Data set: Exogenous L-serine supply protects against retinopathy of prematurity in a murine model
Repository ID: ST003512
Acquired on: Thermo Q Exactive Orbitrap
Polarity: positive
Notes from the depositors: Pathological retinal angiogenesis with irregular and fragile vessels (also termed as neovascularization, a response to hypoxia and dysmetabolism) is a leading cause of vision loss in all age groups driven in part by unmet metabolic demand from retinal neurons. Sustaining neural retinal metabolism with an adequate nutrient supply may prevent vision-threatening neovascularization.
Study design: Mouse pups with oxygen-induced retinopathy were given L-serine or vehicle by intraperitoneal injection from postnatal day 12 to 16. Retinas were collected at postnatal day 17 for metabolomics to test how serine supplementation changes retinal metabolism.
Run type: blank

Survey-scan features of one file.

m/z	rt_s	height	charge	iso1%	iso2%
433.330	515	6.2e3	-	-	-
190.012	516	4.0e4	-	-	-
169.985	516	8.3e3	-	-	-
252.996	516	6.9e3	-	-	-
155.053	519	1.6e4	-	-	-
118.032	519	1.1e4	-	-	-
150.091	519	6.5e3	-	-	-
100.040	520	2.1e4	-	-	-
109.064	520	1.1e4	-	-	-
107.061	520	6.4e3	-	-	-
220.925	520	6.4e3	-	-	-
104.053	522	3.5e4	-	-	-
138.048	522	3.0e4	-	-	-
353.935	522	1.6e4	-	-	-
148.060	522	7.2e3	-	-	-
136.075	522	6.8e3	-	-	-
204.122	522	6.6e3	-	-	-
93.045	524	2.1e4	-	-	-
224.044	524	7.8e3	-	-	-
156.961	524	6.5e3	-	-	-
112.087	526	4.9e4	-	-	-
140.081	526	4.0e4	-	-	-
89.071	526	2.7e4	-	-	-
87.056	526	2.6e4	-	-	-
128.082	526	2.5e4	-	-	-
137.082	526	2.5e4	-	-	-
100.051	526	2.2e4	-	-	-
156.076	526	2.0e4	-	-	-
74.085	526	1.9e4	-	-	-
116.082	526	1.6e4	-	-	-
123.066	526	1.5e4	-	-	-
213.126	526	1.4e4	-	-	-
198.987	526	1.1e4	-	-	-
145.097	526	1.0e4	-	-	-
193.108	526	9.9e3	-	-	-
125.096	526	6.7e3	-	-	-
96.922	527	1.6e4	-	-	-
199.985	527	8.0e3	-	-	-
347.144	527	7.3e3	-	-	-
182.081	527	6.7e3	-	-	-
199.008	529	3.3e4	-	-	-
80.948	529	2.9e4	-	-	-
174.972	529	2.1e4	-	-	-
112.896	529	1.1e4	-	-	-
82.945	529	9.9e3	-	-	-
140.959	529	8.8e3	-	-	-
202.118	529	8.0e3	-	-	-
473.319	529	7.1e3	-	-	-
447.346	529	7.0e3	-	-	-
244.190	529	6.9e3	-	-	-
177.057	529	6.9e3	-	-	-
244.092	531	3.1e4	-	-	-
170.153	531	6.0e3	-	-	-
111.081	533	7.6e3	-	-	-
391.283	533	6.6e3	-	-	-
145.133	533	6.1e3	-	-	-
179.106	533	5.9e3	-	-	-
145.014	534	4.3e4	-	-	-
266.074	534	1.3e4	-	-	-
282.047	534	1.2e4	-	-	-
316.283	534	6.8e3	-	-	-
252.125	534	6.5e3	-	-	-
78.985	534	6.5e3	-	-	-
231.065	537	6.8e3	-	-	-
123.080	537	6.6e3	-	-	-
164.091	538	2.6e4	-	-	-
400.886	538	6.5e3	-	-	-
343.130	538	5.9e3	-	-	-
157.060	541	8.2e3	-	-	-
429.147	541	7.4e3	-	-	-
331.063	541	6.4e3	-	-	-
131.162	542	6.4e3	-	-	-
372.149	542	6.1e3	-	-	-
178.107	544	7.1e3	-	-	-
721.643	544	7.1e3	-	-	-
160.096	544	6.6e3	-	-	-
152.090	545	7.8e3	-	-	-
244.078	545	6.4e3	-	-	-
174.038	546	1.9e4	-	-	-
146.117	546	9.3e3	-	-	-
112.112	546	6.3e3	-	-	-
144.950	548	4.4e4	-	-	-
146.947	548	2.0e4	-	-	-
328.062	548	1.5e4	-	-	-
153.053	548	1.5e4	-	-	-
202.154	548	1.3e4	-	-	-
307.077	548	1.0e4	-	-	-
274.273	548	6.1e3	-	-	-
276.107	548	6.0e3	-	-	-
114.069	548	5.9e3	-	-	-
135.030	549	2.1e4	-	-	-
153.040	549	1.3e4	-	-	-
112.095	549	9.9e3	-	-	-
285.095	549	7.6e3	-	-	-
128.045	549	7.1e3	-	-	-
344.036	549	6.8e3	-	-	-
114.112	549	6.7e3	-	-	-
172.169	549	6.6e3	-	-	-
110.035	549	6.2e3	-	-	-
168.029	549	5.9e3	-	-	-
170.064	551	2.3e4	-	-	-
227.113	551	1.1e4	-	-	-
323.051	551	9.3e3	-	-	-
78.358	551	6.3e3	-	-	-
122.106	552	1.2e4	-	-	-
134.117	552	6.0e3	-	-	-
379.237	554	7.5e3	-	-	-
187.107	554	6.9e3	-	-	-
95.024	555	1.7e4	-	-	-
240.108	555	8.9e3	-	-	-
113.035	556	2.8e4	-	-	-
144.102	556	1.2e4	-	-	-
420.318	556	7.5e3	-	-	-
177.127	556	6.7e3	-	-	-
135.117	556	6.6e3	-	-	-
139.075	556	6.5e3	-	-	-
382.875	556	6.4e3	-	-	-
433.330	556	6.4e3	-	-	-
167.018	558	2.1e4	-	-	-
146.949	558	1.2e4	-	-	-
146.027	559	7.3e3	-	-	-
259.122	559	6.7e3	-	-	-
137.071	559	6.3e3	-	-	-
144.065	559	6.2e3	-	-	-
199.036	559	6.0e3	-	-	-
234.917	560	3.1e4	-	-	-
303.118	560	8.7e3	-	-	-
145.013	562	4.3e4	-	-	-
251.031	562	1.2e4	-	-	-
127.123	562	6.7e3	-	-	-
222.024	562	6.2e3	-	-	-
125.096	562	6.2e3	-	-	-
167.025	565	7.7e3	-	-	-
151.011	565	6.1e3	-	-	-
84.688	566	7.1e3	-	-	-
225.195	566	6.6e3	-	-	-
178.133	567	1.9e4	-	-	-
186.057	567	1.4e4	-	-	-
252.996	567	7.2e3	-	-	-
96.995	567	6.7e3	-	-	-
127.050	569	2.8e4	-	-	-
85.029	573	6.7e3	-	-	-
192.887	574	3.4e4	-	-	-
182.165	574	1.1e4	-	-	-
385.177	574	9.6e3	-	-	-
160.096	574	7.6e3	-	-	-
198.185	574	6.4e3	-	-	-
78.359	574	6.0e3	-	-	-
126.066	576	2.0e4	-	-	-
373.120	576	7.7e3	-	-	-
244.190	576	7.1e3	-	-	-
137.984	576	6.6e3	-	-	-
212.164	576	6.6e3	-	-	-
84.689	576	6.5e3	-	-	-
250.891	576	6.0e3	-	-	-
234.910	576	6.0e3	-	-	-
122.106	577	1.1e4	-	-	-
258.107	577	9.1e3	-	-	-
388.341	577	7.0e3	-	-	-
166.107	580	1.6e4	-	-	-
156.149	580	1.1e4	-	-	-
276.107	580	5.9e3	-	-	-
210.196	581	1.1e4	-	-	-
78.358	581	6.7e3	-	-	-
210.997	583	4.8e4	-	-	-
144.951	583	4.1e4	-	-	-
226.971	583	1.6e4	-	-	-
114.111	583	9.4e3	-	-	-
144.138	583	7.8e3	-	-	-
167.033	584	2.1e4	-	-	-
212.896	584	1.3e4	-	-	-
121.028	584	1.1e4	-	-	-
189.015	584	1.1e4	-	-	-
232.979	584	1.0e4	-	-	-
248.953	584	7.1e3	-	-	-
157.060	584	6.0e3	-	-	-
145.979	585	3.2e4	-	-	-
194.885	585	2.8e4	-	-	-
324.844	585	2.6e4	-	-	-
355.067	585	1.0e4	-	-	-
172.042	585	9.1e3	-	-	-
220.990	585	8.7e3	-	-	-
176.091	585	5.9e3	-	-	-
73.065	585	5.9e3	-	-	-
138.055	587	4.3e4	-	-	-
141.138	587	3.6e4	-	-	-
333.085	587	3.5e4	-	-	-
78.985	587	6.4e3	-	-	-
148.003	587	6.2e3	-	-	-
248.148	588	1.7e4	-	-	-
77.092	588	1.5e4	-	-	-
179.063	588	8.3e3	-	-	-
84.688	588	7.1e3	-	-	-
231.065	588	6.3e3	-	-	-
387.135	589	8.9e3	-	-	-
204.086	589	8.5e3	-	-	-
196.884	589	7.7e3	-	-	-
208.117	589	7.6e3	-	-	-
347.144	589	6.3e3	-	-	-
105.070	589	6.1e3	-	-	-
